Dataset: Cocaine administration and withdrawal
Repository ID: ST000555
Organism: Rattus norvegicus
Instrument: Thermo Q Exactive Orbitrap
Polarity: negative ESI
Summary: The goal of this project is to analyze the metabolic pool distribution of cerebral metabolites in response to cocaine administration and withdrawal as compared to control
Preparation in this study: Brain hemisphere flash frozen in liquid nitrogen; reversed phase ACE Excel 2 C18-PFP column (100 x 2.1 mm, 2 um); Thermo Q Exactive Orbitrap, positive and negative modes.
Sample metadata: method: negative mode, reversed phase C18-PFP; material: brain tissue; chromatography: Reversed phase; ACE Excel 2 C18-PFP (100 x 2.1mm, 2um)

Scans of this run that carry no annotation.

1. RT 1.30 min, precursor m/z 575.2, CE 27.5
{"peakList": {"221.1": 5,"309.2": 4,"366.5": 8,"373.4": 6,"409.1": 10,"455.2": 11,"488.1": 6,"494.1": 41,"500.2": 5,"514.1": 9,"515.2": 54,"531.1": 10,"536.2": 86,"545.0": 100,"545.7": 13,"557.3": 27,"564.9": 14,"565.8": 11}}

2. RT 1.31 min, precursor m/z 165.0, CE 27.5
{"peakList": {"93.1": 1,"121.0": 10,"133.0": 1,"136.8": 100,"138.1": 7,"147.0": 2,"149.0": 12,"165.0": 92}}

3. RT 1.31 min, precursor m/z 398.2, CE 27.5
{"peakList": {"153.0": 3,"175.0": 3,"176.0": 2,"216.9": 1,"218.0": 100,"219.1": 10,"285.2": 1}}

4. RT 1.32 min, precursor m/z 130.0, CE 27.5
{"peakList": {"130.1": 100}}

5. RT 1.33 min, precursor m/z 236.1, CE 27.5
{"peakList": {"191.9": 100}}

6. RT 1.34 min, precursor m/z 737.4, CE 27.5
{"peakList": {"485.2": 2,"545.0": 2,"575.0": 9,"596.3": 18,"614.2": 2,"617.2": 10,"626.1": 11,"656.2": 100,"657.2": 2,"658.2": 3,"659.2": 1,"677.3": 37,"678.3": 2,"698.2": 76,"707.0": 59,"707.8": 3}}

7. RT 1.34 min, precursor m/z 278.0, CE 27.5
{"peakList": {"101.0": 6,"116.1": 12,"158.1": 6,"161.1": 10,"188.0": 100,"200.0": 3,"206.0": 1,"218.1": 11,"230.1": 44,"242.0": 1,"260.0": 11}}

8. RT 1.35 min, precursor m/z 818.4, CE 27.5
{"peakList": {"383.2": 2,"485.2": 8,"617.3": 5,"626.2": 7,"656.2": 28,"665.2": 1,"677.1": 32,"698.2": 15,"707.2": 10,"737.1": 95,"738.2": 2,"742.3": 1,"758.2": 71,"758.8": 3,"779.2": 100,"780.3": 1,"788.2": 47,"800.0": 1}}

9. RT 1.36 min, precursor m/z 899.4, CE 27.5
{"peakList": {"485.0": 2,"647.2": 6,"698.3": 12,"707.1": 6,"737.2": 36,"737.9": 6,"758.3": 27,"758.9": 5,"779.2": 26,"788.2": 10,"788.9": 2,"809.3": 2,"818.3": 100,"826.9": 5,"839.3": 55,"860.3": 70,"869.3": 32,"869.9": 2}}

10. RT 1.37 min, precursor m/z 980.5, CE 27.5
{"peakList": {"665.2": 7,"728.3": 4,"737.2": 6,"779.4": 20,"788.1": 11,"818.4": 49,"827.0": 4,"839.3": 33,"860.2": 25,"861.0": 5,"869.1": 16,"899.4": 100,"900.4": 7,"920.3": 57,"941.2": 65,"941.9": 6,"950.2": 36,"950.9": 5}}

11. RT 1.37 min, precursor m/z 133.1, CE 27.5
{"peakList": {"71.0": 1,"85.0": 1,"87.1": 1,"101.1": 1,"115.0": 1,"116.1": 1,"133.2": 100}}

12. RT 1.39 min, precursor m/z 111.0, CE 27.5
{"peakList": {"111.1": 100}}

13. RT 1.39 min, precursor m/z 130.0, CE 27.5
{"peakList": {"130.1": 100}}

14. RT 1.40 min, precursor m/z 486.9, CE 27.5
{"peakList": {"200.0": 3,"243.0": 100}}

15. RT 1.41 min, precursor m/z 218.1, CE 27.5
{"peakList": {"88.0": 100,"146.0": 8,"173.1": 4}}

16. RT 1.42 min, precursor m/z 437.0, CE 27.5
{"peakList": {"218.1": 100}}

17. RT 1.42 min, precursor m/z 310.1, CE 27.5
{"peakList": {"101.0": 1,"148.0": 15,"160.9": 3,"190.1": 2,"219.9": 100,"232.1": 3,"250.1": 7,"262.0": 61,"292.0": 6}}

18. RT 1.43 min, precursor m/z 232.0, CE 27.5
{"peakList": {"79.9": 4,"80.9": 5,"150.9": 6,"152.0": 100,"153.0": 8}}

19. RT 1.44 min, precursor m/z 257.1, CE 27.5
{"peakList": {"124.9": 100}}

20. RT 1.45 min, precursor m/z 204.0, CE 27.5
{"peakList": {"159.9": 100,"161.0": 7}}

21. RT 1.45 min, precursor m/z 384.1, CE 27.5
{"peakList": {"129.1": 7,"134.1": 6,"134.9": 100,"136.0": 5,"176.0": 24,"187.9": 28,"189.0": 1,"248.0": 71,"249.1": 6,"254.0": 8,"255.1": 2,"283.0": 5,"339.0": 2,"340.2": 1}}

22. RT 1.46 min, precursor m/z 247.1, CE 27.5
{"peakList": {"117.9": 100,"127.9": 50,"205.1": 1}}

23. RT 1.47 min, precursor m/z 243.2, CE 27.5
{"peakList": {"156.1": 2,"180.1": 6,"198.0": 100,"199.1": 5,"200.1": 5,"201.2": 16,"226.1": 2}}

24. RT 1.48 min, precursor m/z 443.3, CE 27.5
{"peakList": {"282.1": 6,"314.2": 4,"326.2": 78,"327.1": 14,"339.1": 11,"340.2": 7,"355.2": 13,"356.3": 5,"357.2": 21,"381.2": 43,"382.2": 11,"383.1": 10,"399.2": 60,"400.2": 16,"401.1": 100,"402.2": 24,"425.1": 22,"426.2": 5}}

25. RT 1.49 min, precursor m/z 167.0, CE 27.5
{"peakList": {"123.0": 100,"123.9": 6,"136.1": 2,"138.0": 3,"148.9": 3,"166.9": 52}}

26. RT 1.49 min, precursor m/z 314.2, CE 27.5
{"peakList": {"151.9": 100}}

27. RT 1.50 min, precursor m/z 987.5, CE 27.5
{"peakList": {"420.2": 66,"578.7": 42,"580.2": 97,"581.2": 73,"628.8": 54,"671.2": 77,"672.2": 83,"673.0": 87,"759.9": 49,"795.3": 44,"834.3": 41,"855.2": 70,"874.2": 81,"889.4": 47,"899.9": 49,"942.4": 100,"968.1": 78,"970.2": 62}}

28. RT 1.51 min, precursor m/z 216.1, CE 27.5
{"peakList": {"80.0": 11,"80.9": 13,"96.0": 2,"134.0": 3,"136.0": 100,"137.0": 7,"153.0": 1,"154.0": 1,"171.0": 4,"172.0": 1,"186.0": 1,"189.1": 1,"197.0": 7,"198.0": 2,"199.0": 7,"216.1": 8}}

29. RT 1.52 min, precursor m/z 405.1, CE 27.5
{"peakList": {"140.0": 3,"151.9": 26,"161.0": 2,"164.1": 2,"179.0": 13,"182.1": 17,"193.8": 2,"206.7": 2,"212.0": 7,"221.2": 10,"243.0": 2,"272.0": 32,"289.9": 59,"293.1": 4,"344.2": 8,"361.4": 13,"362.1": 100,"386.1": 5}}

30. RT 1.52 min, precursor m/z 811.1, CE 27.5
{"peakList": {"405.1": 100}}

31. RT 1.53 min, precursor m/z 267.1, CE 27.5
{"peakList": {"135.1": 100}}

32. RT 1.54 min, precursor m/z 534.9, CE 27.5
{"peakList": {"267.2": 100}}

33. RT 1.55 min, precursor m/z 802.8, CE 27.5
{"peakList": {"267.1": 69,"531.7": 1,"533.6": 1,"535.0": 100,"688.5": 1,"752.5": 1,"783.1": 1,"785.2": 1}}

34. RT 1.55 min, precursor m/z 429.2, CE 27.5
{"peakList": {"135.0": 100,"136.1": 2,"151.0": 1}}

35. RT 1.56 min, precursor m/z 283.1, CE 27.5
{"peakList": {"151.0": 100,"152.0": 3}}

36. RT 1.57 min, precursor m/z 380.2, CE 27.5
{"peakList": {"118.9": 1,"146.1": 3,"179.1": 1,"200.1": 2,"218.1": 1,"251.0": 2,"263.1": 5,"290.1": 3,"291.2": 1,"308.1": 100,"309.2": 12,"362.1": 19,"363.2": 3}}

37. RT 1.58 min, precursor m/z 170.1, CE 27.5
{"peakList": {"58.1": 3,"66.9": 14,"100.1": 2,"108.0": 2,"125.9": 63,"128.0": 100,"141.9": 14,"151.0": 1,"170.1": 1}}

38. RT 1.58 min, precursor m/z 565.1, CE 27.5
{"peakList": {"282.1": 100}}

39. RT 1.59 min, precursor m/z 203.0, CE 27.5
{"peakList": {"81.0": 1,"97.0": 4,"104.9": 1,"121.1": 5,"122.9": 51,"124.1": 3,"160.0": 2,"172.9": 100,"174.0": 6,"203.0": 9}}

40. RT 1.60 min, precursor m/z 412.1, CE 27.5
{"peakList": {"128.0": 8,"135.0": 32,"136.0": 1,"283.0": 100,"284.1": 5}}

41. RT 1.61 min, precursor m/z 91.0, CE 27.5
{"peakList": {"59.0": 8,"71.0": 10,"88.9": 3,"90.9": 100}}

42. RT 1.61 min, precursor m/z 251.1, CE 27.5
{"peakList": {"120.9": 6,"134.9": 100,"136.0": 6,"161.0": 5,"205.9": 1,"233.1": 3}}

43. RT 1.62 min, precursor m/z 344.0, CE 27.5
{"peakList": {"150.0": 1,"151.0": 2,"190.0": 36,"227.0": 1,"233.9": 8,"258.1": 3,"282.1": 23,"285.0": 9,"300.0": 100,"302.1": 12,"303.1": 2,"324.9": 1,"326.1": 13}}

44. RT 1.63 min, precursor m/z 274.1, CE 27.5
{"peakList": {"173.1": 12,"230.1": 100,"231.1": 1,"256.1": 1}}

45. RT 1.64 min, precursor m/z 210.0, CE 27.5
{"peakList": {"192.0": 100}}

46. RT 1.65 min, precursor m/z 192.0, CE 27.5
{"peakList": {"106.9": 2,"120.9": 10,"123.1": 1,"133.0": 7,"148.3": 2,"149.0": 6,"150.0": 100,"151.1": 4,"165.0": 7,"173.9": 29,"175.0": 1,"191.9": 87}}

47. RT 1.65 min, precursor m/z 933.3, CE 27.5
{"peakList": {"743.4": 8,"744.4": 3,"761.4": 3,"841.4": 2,"842.4": 1,"897.3": 5,"898.4": 3,"915.3": 100,"916.4": 39}}

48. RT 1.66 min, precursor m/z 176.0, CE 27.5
{"peakList": {"131.1": 1,"132.0": 1,"146.9": 1,"148.1": 8,"157.1": 1,"159.0": 1,"176.0": 100}}

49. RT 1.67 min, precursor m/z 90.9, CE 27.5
{"peakList": {"59.0": 8,"71.0": 6,"89.0": 4,"90.9": 100}}

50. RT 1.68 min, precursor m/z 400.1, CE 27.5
{"peakList": {"194.0": 100,"195.0": 4,"238.1": 27,"356.1": 59,"357.2": 2,"382.1": 2}}

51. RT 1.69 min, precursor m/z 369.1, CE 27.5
{"peakList": {"169.1": 10,"181.0": 20,"199.1": 67,"202.0": 62,"211.1": 8,"217.2": 4,"231.1": 4,"241.0": 4,"243.0": 67,"249.1": 20,"261.0": 49,"271.1": 23,"279.0": 22,"289.0": 5,"296.2": 14,"307.0": 4,"309.1": 6,"352.1": 100}}

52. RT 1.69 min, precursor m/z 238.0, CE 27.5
{"peakList": {"194.1": 100}}

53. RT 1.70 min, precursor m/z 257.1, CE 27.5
{"peakList": {"74.0": 2,"100.0": 11,"124.0": 12,"125.0": 100,"130.0": 3,"137.1": 10,"139.1": 8,"142.0": 2,"167.1": 19,"194.1": 16,"195.9": 23,"199.1": 2,"201.0": 3,"212.1": 6,"214.1": 19,"238.1": 48,"239.1": 8,"240.1": 63}}

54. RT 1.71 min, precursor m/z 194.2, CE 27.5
{"peakList": {"105.0": 3,"121.9": 3,"123.0": 100,"124.0": 8,"135.0": 23,"136.0": 2,"137.0": 2,"142.1": 3,"149.1": 4,"151.1": 4,"152.0": 3,"164.4": 1,"165.1": 2,"171.6": 1,"175.2": 1,"176.1": 2,"177.0": 4,"194.0": 45}}

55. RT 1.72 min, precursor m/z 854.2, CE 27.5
{"peakList": {"254.1": 2,"272.2": 11,"372.2": 22,"501.2": 49,"502.2": 6,"581.2": 13,"582.1": 1,"692.0": 2,"725.1": 100,"726.2": 11,"810.3": 1,"822.2": 2,"835.5": 2,"836.2": 11,"837.2": 3}}

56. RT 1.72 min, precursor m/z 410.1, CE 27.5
{"peakList": {"229.2": 4,"273.0": 8,"290.1": 100,"319.2": 1,"332.4": 1,"333.2": 1,"349.2": 3,"375.2": 2,"392.2": 29,"393.2": 81}}

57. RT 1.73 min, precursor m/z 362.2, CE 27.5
{"peakList": {"126.9": 2,"163.1": 1,"180.0": 11,"181.0": 1,"190.1": 15,"216.1": 2,"234.0": 100,"235.2": 11,"238.1": 9,"239.0": 1,"256.1": 3,"263.1": 2,"273.1": 2,"284.0": 1,"318.0": 2,"319.1": 1,"343.1": 5,"344.1": 4}}

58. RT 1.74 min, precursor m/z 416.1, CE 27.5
{"peakList": {"124.9": 100,"126.0": 5,"146.9": 2,"158.0": 4,"176.0": 8,"206.2": 2,"218.0": 5,"223.2": 7,"230.0": 28,"231.1": 3,"290.0": 27,"291.0": 2,"372.0": 3,"373.1": 32,"374.1": 29,"375.3": 4,"398.2": 2,"399.2": 11}}

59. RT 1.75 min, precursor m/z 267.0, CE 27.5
{"peakList": {"194.1": 6,"206.0": 62,"207.0": 2,"222.0": 2,"223.1": 13,"249.9": 100,"251.0": 4}}

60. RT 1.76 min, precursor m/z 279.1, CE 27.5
{"peakList": {"134.0": 1,"144.1": 6,"159.9": 100,"161.1": 1,"235.0": 6,"261.1": 6}}

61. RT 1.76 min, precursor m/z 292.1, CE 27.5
{"peakList": {"100.9": 3,"130.1": 9,"161.0": 4,"172.1": 3,"202.0": 100,"214.0": 2,"232.1": 7,"244.1": 27,"274.1": 4}}

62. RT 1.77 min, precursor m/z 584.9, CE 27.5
{"peakList": {"202.0": 17,"214.2": 2,"226.1": 2,"232.1": 2,"244.1": 6,"292.0": 100}}

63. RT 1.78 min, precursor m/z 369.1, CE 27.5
{"peakList": {"158.1": 2,"169.0": 8,"181.1": 10,"199.0": 39,"202.0": 33,"211.1": 5,"217.0": 2,"231.0": 2,"241.1": 2,"243.0": 31,"249.0": 11,"261.1": 22,"271.2": 10,"279.1": 9,"289.0": 1,"296.0": 5,"309.1": 3,"352.0": 100}}

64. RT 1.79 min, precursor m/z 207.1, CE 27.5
{"peakList": {"190.0": 100}}

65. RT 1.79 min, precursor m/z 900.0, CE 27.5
{"peakList": {"427.2": 17,"517.0": 27,"605.3": 4,"606.5": 9,"607.3": 100}}

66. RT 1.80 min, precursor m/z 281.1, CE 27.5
{"peakList": {"135.0": 100,"136.0": 6,"149.0": 5,"176.0": 2,"191.0": 7,"192.2": 1,"201.1": 2,"218.9": 2,"231.1": 3,"249.0": 8,"251.2": 1,"262.5": 1,"263.2": 9}}

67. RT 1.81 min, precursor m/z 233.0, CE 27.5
{"peakList": {"79.9": 1,"80.9": 4,"96.9": 3,"123.0": 1,"152.9": 100,"154.0": 8}}

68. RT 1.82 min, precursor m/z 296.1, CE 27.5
{"peakList": {"132.9": 10,"150.0": 100,"151.1": 6,"163.9": 22,"191.0": 3,"206.0": 9,"215.9": 1,"246.1": 1,"264.1": 6,"278.1": 4}}

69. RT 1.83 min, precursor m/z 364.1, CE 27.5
{"peakList": {"146.1": 1,"147.1": 1,"217.1": 3,"277.1": 100,"278.2": 7,"319.0": 2}}

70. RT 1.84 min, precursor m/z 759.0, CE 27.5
{"peakList": {"426.4": 1,"634.9": 1,"719.1": 9,"719.9": 1,"728.0": 22,"728.6": 16,"732.1": 3,"735.3": 4,"737.0": 4,"737.6": 3,"741.0": 100,"742.0": 11,"750.1": 38}}

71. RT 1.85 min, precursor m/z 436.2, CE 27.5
{"peakList": {"230.0": 1,"274.0": 12,"286.1": 1,"302.1": 3,"303.1": 1,"316.2": 4,"345.2": 3,"346.1": 100,"347.2": 11,"358.2": 2,"376.2": 13,"377.3": 2,"391.2": 1,"392.1": 7,"400.3": 6,"417.1": 4,"418.2": 14,"419.2": 2}}

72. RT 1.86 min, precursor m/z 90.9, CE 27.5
{"peakList": {"58.9": 7,"71.0": 8,"88.9": 5,"90.9": 100}}

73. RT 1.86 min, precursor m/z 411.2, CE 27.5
{"peakList": {"127.9": 100,"129.0": 4,"134.0": 70,"135.1": 2,"258.2": 1,"280.9": 2,"282.0": 17,"367.1": 3,"392.0": 3,"392.9": 3,"393.8": 1}}

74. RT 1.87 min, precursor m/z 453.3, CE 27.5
{"peakList": {"187.0": 3,"195.0": 2,"213.1": 4,"221.0": 11,"231.1": 100,"232.2": 7,"337.2": 8,"338.3": 1,"343.0": 5,"434.0": 3,"435.1": 10,"436.2": 1}}
